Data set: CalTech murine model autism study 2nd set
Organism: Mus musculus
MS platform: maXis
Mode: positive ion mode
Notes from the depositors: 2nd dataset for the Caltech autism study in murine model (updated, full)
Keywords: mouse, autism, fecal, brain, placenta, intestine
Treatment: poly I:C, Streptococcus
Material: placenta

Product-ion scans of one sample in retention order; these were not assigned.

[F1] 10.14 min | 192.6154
105.0019 126
112.0364 112
119.0150 102
123.0375 160
126.1004 116
127.0093 199
135.0479 155
137.1316 87
138.9939 141
143.0542 257
144.0600 209
150.0622 242
154.9398 92
155.0371 102
155.0734 131
157.0750 451
164.0804 102
181.1069 999
185.0385 78
189.0333 87
190.0982 97
190.1198 112

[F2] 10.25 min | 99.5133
88.0056 423
97.0110 999
98.0113 269

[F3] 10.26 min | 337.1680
97.0628 578
140.9731 491
145.0175 789
146.9967 526
156.9955 824
163.9933 509
167.0003 561
171.0327 526
174.9786 842
184.9928 631
187.0120 701
189.0026 999
198.1286 526
203.0178 806
213.0155 561
216.1419 526
225.0441 491
252.1790 561
283.1190 491
284.1877 526
293.1099 473
317.2201 666

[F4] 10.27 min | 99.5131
88.0066 999
88.0237 289
88.9892 200
89.1155 355
97.0109 843

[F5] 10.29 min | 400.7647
124.9997 151
184.0739 999
199.0497 105
236.0761 119
239.0478 105
293.1504 121
294.1572 125
321.1444 113
331.2165 119
337.2075 147
339.2216 252
372.2437 143
378.7577 129
380.2459 133
381.2550 175
381.7587 129
387.7618 113
388.2588 121
389.2565 884
389.7589 433
390.2682 195
390.7563 171

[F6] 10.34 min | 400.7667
125.0004 60
184.0742 516
294.1585 149
337.2092 183
371.2465 120
371.7534 82
372.2457 126
378.7476 187
379.7672 61
380.2494 238
380.7550 130
381.2486 103
387.7534 81
388.2592 94
389.2564 999
389.7594 338
390.2585 517
390.7619 141
391.2618 114
391.7614 133
398.2581 49
398.7620 91

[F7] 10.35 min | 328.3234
95.0900 143
107.0852 85
145.1036 119
151.1477 53
198.1575 66
203.1771 58
225.1688 66
230.8867 66
247.1820 101
249.1925 61
266.9502 72
277.9198 53
286.3098 159
287.3204 64
290.7375 80
297.2336 74
299.1150 69
300.8437 93
304.8264 61
310.3198 80
326.3812 66
328.3238 999

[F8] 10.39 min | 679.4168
125.0010 40
140.0693 55
184.0746 999
324.1920 30
389.2335 35
496.4187 30
677.3976 58
677.4421 34
679.4185 547

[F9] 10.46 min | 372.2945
86.0892 51
87.0269 51
93.0712 51
129.0700 51
148.1178 49
154.9142 66
157.1045 55
180.1811 47
184.0743 72
185.0736 62
198.9711 66
216.9887 140
241.1245 53
268.3038 138
283.2463 72
285.1308 61
297.1606 49
297.9352 49
309.2039 49
326.2916 83
362.2516 119
372.2957 999

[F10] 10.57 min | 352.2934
86.0968 49
125.0023 59
184.0737 999
185.0785 110
224.1673 32
239.2352 55
256.2645 42
264.2241 32
264.2690 580
265.2502 31
265.2733 98
313.2943 30
331.3000 72
343.2843 190
343.7880 126
349.3116 36

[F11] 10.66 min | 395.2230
143.0013 215
145.0149 266
161.0128 168
169.0545 192
170.9936 198
173.0109 225
174.9880 239
175.0144 151
187.0280 145
189.0051 541
203.0240 165
331.1823 501
349.1861 552
350.1973 178
351.1841 212
354.1934 222
367.1981 999
368.2066 172
369.2067 168
372.2055 743
373.2015 138
395.2282 282

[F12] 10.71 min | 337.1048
87.0461 65
125.0220 57
149.1290 108
191.1781 62
230.8886 52
239.1414 46
254.8723 41
255.0493 62
257.0145 44
257.2617 46
257.3040 54
267.9596 52
296.8999 59
304.3810 62
312.2380 65
315.1603 121
323.2190 57
331.2093 41
335.2264 59
337.1062 999

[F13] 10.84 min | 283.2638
83.0869 362
85.1024 585
95.0867 274
97.0994 205
115.0768 214
121.1014 274
123.1183 237
143.1079 251
153.1245 195
167.1447 353
171.1402 270
181.1604 414
185.1568 205
195.1742 237
209.1928 218
228.8986 330
247.2430 999
251.9143 293
261.8932 367
265.2537 916
266.2583 469
279.9036 311

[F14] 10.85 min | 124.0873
84.9569 171
98.9630 160
115.9643 160
124.0893 999

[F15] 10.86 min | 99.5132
87.0082 246
88.0045 999
88.0919 287
89.0265 237
93.1005 90
97.0073 483
98.0061 213

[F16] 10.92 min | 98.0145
93.9512 593
98.0154 999

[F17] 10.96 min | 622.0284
137.0369 60
197.9511 44
212.9145 51
244.9216 48
247.9309 133
282.2937 49
291.1584 53
330.0243 49
332.9317 49
362.9289 54
369.9717 56
391.9785 66
393.9851 58
406.1970 48
455.9879 70
477.9934 106
478.3309 49
540.0045 71
587.3721 60
619.3669 124
620.4407 54
622.0288 999

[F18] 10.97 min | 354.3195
75.0258 145
87.1005 92
99.0658 81
107.0360 73
117.0759 95
131.0926 78
150.9471 73
184.0725 999
185.0742 98
230.1426 78
249.0331 100
255.2565 73
264.2708 787
300.2383 75
305.1738 87
313.3000 81
330.2903 73
331.2982 290
343.2877 137
343.7095 81
349.3106 73
354.3180 262

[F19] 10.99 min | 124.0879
123.0561 738
123.1067 65
124.0430 217
124.0868 999

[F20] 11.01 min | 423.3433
109.1019 130
151.1118 48
179.0146 54
184.0701 123
197.0310 61
203.0168 50
209.1403 73
215.0605 54
237.9808 73
290.1527 71
293.1072 61
294.0809 50
299.1618 50
334.3178 50
340.3012 48
381.2403 61
381.2968 63
385.2543 50
385.3237 50
389.2626 92
391.7535 54
423.3463 999

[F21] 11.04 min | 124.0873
80.0502 154
103.9087 108
115.9395 87
115.9631 343
116.9686 108
124.0891 999

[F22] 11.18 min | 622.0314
78.9459 43
185.9473 37
212.9170 43
221.9391 37
227.9349 38
243.8757 40
249.9054 38
249.9994 43
300.3208 49
302.2034 41
337.1035 43
337.2777 38
475.9853 47
477.9565 38
478.0297 49
519.7260 38
540.0042 64
540.8872 35
558.0254 55
578.7371 61
619.3740 56
622.0284 999

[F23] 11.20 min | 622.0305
91.9408 42
184.0742 41
206.9722 45
227.9277 46
232.9787 42
273.1720 49
284.8770 42
288.9380 46
311.9310 65
331.9577 80
351.9932 51
377.0127 38
478.3207 44
480.5030 44
558.0125 39
570.0508 42
591.6198 42
612.9254 42
619.3744 131
620.3766 51
620.4488 42
622.0316 999

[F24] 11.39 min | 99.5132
87.0092 283
88.0046 297
97.0096 999
98.0071 189

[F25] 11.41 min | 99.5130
74.8860 125
88.0028 120
97.0102 999
98.0009 129

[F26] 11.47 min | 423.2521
145.0252 172
157.0179 196
174.9870 290
181.0496 188
183.0277 184
185.0088 239
189.0086 298
191.0057 227
191.0266 208
199.0049 212
205.0277 184
235.0390 231
339.1741 157
341.1991 172
359.2128 756
361.2090 200
371.7579 165
377.2213 650
395.2280 936
396.2238 235
397.1771 172
400.2450 999

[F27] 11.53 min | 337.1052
93.0730 42
109.1045 56
145.1549 42
174.9898 96
187.1503 48
204.1326 42
221.0728 52
230.8960 40
270.2699 32
274.1460 54
290.8957 80
298.2347 36
298.3120 999
298.6842 42
299.3135 219
308.9006 56
309.8443 48
310.8403 34
319.2746 50
326.7097 56
335.2976 58
337.1035 570

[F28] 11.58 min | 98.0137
88.0042 999

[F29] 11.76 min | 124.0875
80.0502 58
115.9661 185
124.0911 999

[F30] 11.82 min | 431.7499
86.0975 214
109.1009 999
110.1054 136
125.0009 220
127.1114 371
142.9802 139
163.0157 194
167.0000 167
174.9887 144
183.0395 152
184.0736 719
189.0083 301
209.0854 146
223.0248 199
267.2729 136
275.0585 146
382.1673 327
385.1678 290
393.3758 330
394.3726 139
419.2627 201
429.2795 146

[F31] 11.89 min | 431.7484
86.0980 372
125.0041 274
133.1040 134
142.9821 216
157.0108 174
163.0150 128
165.0168 155
184.0741 999
189.0110 183
191.0385 137
205.0179 161
213.0090 134
231.0465 171
231.0661 168
249.0695 125
251.0470 186
277.0685 152
316.1046 131
382.1742 253
385.1670 585
387.1707 165
431.7492 134

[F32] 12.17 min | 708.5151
87.0439 33
184.0741 999
185.0782 71
495.2643 57
551.3295 57
607.3913 37
663.4554 68
705.5878 79
706.5403 263
708.5103 99

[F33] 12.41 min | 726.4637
184.0742 128
439.2029 55
495.2663 49
607.3876 42
663.4556 89
664.4582 42
685.4377 999
686.4415 421
687.4412 97
724.5162 34

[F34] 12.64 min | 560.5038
99.0817 15
141.0714 17
147.1156 17
159.1361 16
175.1426 28
176.1303 19
184.0748 19
282.2787 24
310.3203 23
313.2018 15
349.2738 19
428.2734 17
467.3067 16
470.2178 17
478.3115 16
487.3154 15
495.9007 16
512.7223 23
515.3322 31
524.3199 17
547.2860 17
560.5050 999

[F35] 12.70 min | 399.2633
87.0411 141
97.0276 141
137.1277 155
158.0159 165
188.0077 189
201.0661 151
212.0331 155
236.9930 151
240.0802 170
255.0085 179
264.2705 231
304.1101 155
368.2391 137
378.7491 999
379.2491 189
379.7533 886
387.7562 641
388.2515 245
388.7539 570
389.2446 254
389.7530 146
397.1779 165

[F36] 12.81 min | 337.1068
95.0888 114
117.0683 132
119.9579 132
120.0825 79
146.9556 84
162.1366 70
181.0900 132
184.0772 106
216.0695 114
250.2219 101
265.2729 97
275.1805 101
279.2388 75
279.2705 114
319.2166 92
328.1521 70
335.1726 145
335.2415 123
335.3072 92
337.1031 999

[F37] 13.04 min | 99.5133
88.0043 999
97.0004 424
97.0096 605
98.0076 454

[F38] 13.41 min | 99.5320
78.9928 105
87.0042 89
88.0063 102
88.0230 302
89.0025 69
96.0107 398
97.0113 999

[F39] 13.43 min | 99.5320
79.0218 141
88.0051 402
88.0238 496
90.0088 235
96.0089 691
97.0104 999
97.0275 349
97.9377 168
98.0096 201

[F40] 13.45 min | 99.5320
79.9964 129
87.0047 400
88.0061 701
88.0221 559
89.9396 93
91.0157 107
96.0079 133
97.0095 999
97.0287 617
98.0049 133

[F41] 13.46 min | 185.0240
112.9766 98
114.9699 148
117.9806 726
118.9407 163
119.9753 254
127.9714 140
144.0002 337
145.9559 166
158.0169 102
159.9721 337
160.9734 114
161.9485 178
161.9697 999
162.0056 257
163.0021 144
163.9414 204
179.9491 212
179.9807 288
180.0138 144
181.0013 110
181.9519 458
181.9809 163

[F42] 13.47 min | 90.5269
79.0185 692
87.0044 565
88.0023 141
88.0241 999

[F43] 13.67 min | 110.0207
78.0007 68
82.9975 30
86.0070 83
87.0051 999
95.0129 49
96.0100 930
98.0154 180
99.0144 469
99.9502 32
105.0152 132
108.0185 37
110.0198 86

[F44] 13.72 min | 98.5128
78.0002 42
86.0073 63
87.0050 999
90.9480 88
95.0131 39
96.0104 979

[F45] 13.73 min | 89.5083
77.9995 40
86.0078 32
87.0047 999

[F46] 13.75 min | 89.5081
86.0074 81
87.0049 999

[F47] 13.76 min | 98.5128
78.0008 59
86.0062 93
87.0050 814
90.9497 71
95.0128 61
96.0105 999
96.0996 31
97.0108 99

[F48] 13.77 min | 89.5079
77.9992 36
86.0069 56
87.0051 999

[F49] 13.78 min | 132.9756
86.0962 799
88.0183 70
90.9493 185
91.9559 52
104.0078 61
108.9602 139
113.9371 38
113.9631 999
114.9664 133
115.9639 110
118.9091 49
118.9804 61
122.0204 194
125.9675 49
128.0213 90
132.9777 156

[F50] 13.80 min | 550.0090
113.9622 43
115.9588 148
133.9698 143
151.9819 40
184.9476 32
247.9459 37
321.9279 38
326.8204 37
433.9478 40
525.9935 96
526.4965 96
526.9938 999
527.4949 197
527.9943 61
536.9965 84
538.5012 128
539.0015 31

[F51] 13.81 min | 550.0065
90.9514 35
95.0115 39
115.9610 209
133.9703 186
151.9824 57
183.9639 55
184.9490 42
247.9322 50
249.9138 36
290.8055 48
321.9360 50
470.9886 38
525.9906 63
526.5121 76
526.9971 999
527.4935 415
528.0018 82
528.5020 46
528.9875 38
537.0012 36
537.4966 43
538.5050 105

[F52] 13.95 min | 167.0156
81.9759 50
84.9606 999
100.9445 112
102.9704 104
107.0460 116
113.0355 120
124.9509 87
125.9715 108
127.9782 178
131.9740 75
142.9674 170
143.9974 340
144.9780 104
159.9706 100
162.0067 559
167.0162 91

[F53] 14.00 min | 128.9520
105.9751 103
106.9631 123
110.9760 103
111.9684 182
114.9712 930
115.9410 133
117.0194 123
117.9720 123
124.9650 212
128.9520 999

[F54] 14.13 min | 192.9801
84.9583 116
90.9455 146
116.9660 101
118.9653 91
118.9975 111
123.9656 91
128.9397 182
132.9648 91
133.9733 131
134.9789 131
148.9889 303
151.9652 101
153.9009 151
158.9793 166
164.9839 873
165.0129 146
167.9603 106
167.9930 151
168.9418 106
170.9204 151
187.9934 257
192.9785 999

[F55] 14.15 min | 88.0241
83.9914 999

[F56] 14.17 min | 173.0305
84.9590 105
99.0157 175
130.9672 162
132.0024 88
140.0303 79
148.9736 438
149.9401 83
150.0155 999
150.9724 83
151.9403 105
157.0630 66
159.9650 66
169.9538 61
173.0338 145

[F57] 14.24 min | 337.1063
100.9908 74
160.9266 112
205.8522 66
206.9083 120
213.9288 70
218.9471 89
228.9838 108
234.9036 108
240.0384 74
266.8644 70
268.9296 97
271.9112 97
274.8818 108
276.8724 135
277.7363 97
294.8722 89
298.8820 81
316.3825 112
317.8348 81
319.9553 85
335.1736 116
337.1092 999

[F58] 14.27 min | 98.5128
87.0058 999
88.9521 85
90.9371 98
90.9505 111
96.0094 420

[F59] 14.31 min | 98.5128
77.9990 143
87.0045 999
87.0779 191
88.9534 48
96.0098 500

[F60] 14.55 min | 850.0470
247.9326 75
317.9335 75
429.9464 62
430.1935 77
495.4588 67
510.2756 62
531.7167 72
586.3401 132
635.9776 72
675.9550 119
675.9811 103
689.2715 90
693.9919 116
703.3449 65
705.8587 119
710.0541 88
720.8054 88
780.3436 72
807.9951 999
809.0101 181
848.2561 72
850.0525 325

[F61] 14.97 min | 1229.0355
648.9446 99
650.3961 75
652.3087 55
734.7940 89
760.9376 65
835.5910 89
852.9752 174
872.9544 179
873.8957 94
874.9788 80
922.0309 159
984.9390 129
984.9928 214
1096.9285 89
1096.9783 283
1097.9382 85
1114.9135 174
1229.0194 999

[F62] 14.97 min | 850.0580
176.0421 118
176.9809 104
218.9894 140
235.9789 118
236.9589 99
243.9144 163
256.9697 104
299.9314 131
320.9074 104
357.8988 99
431.9442 199
451.9427 149
518.8654 240
543.9335 136
583.9801 190
655.9903 131
675.9794 475
676.9758 181
807.8254 154
807.9316 285
807.9945 999
809.0021 276
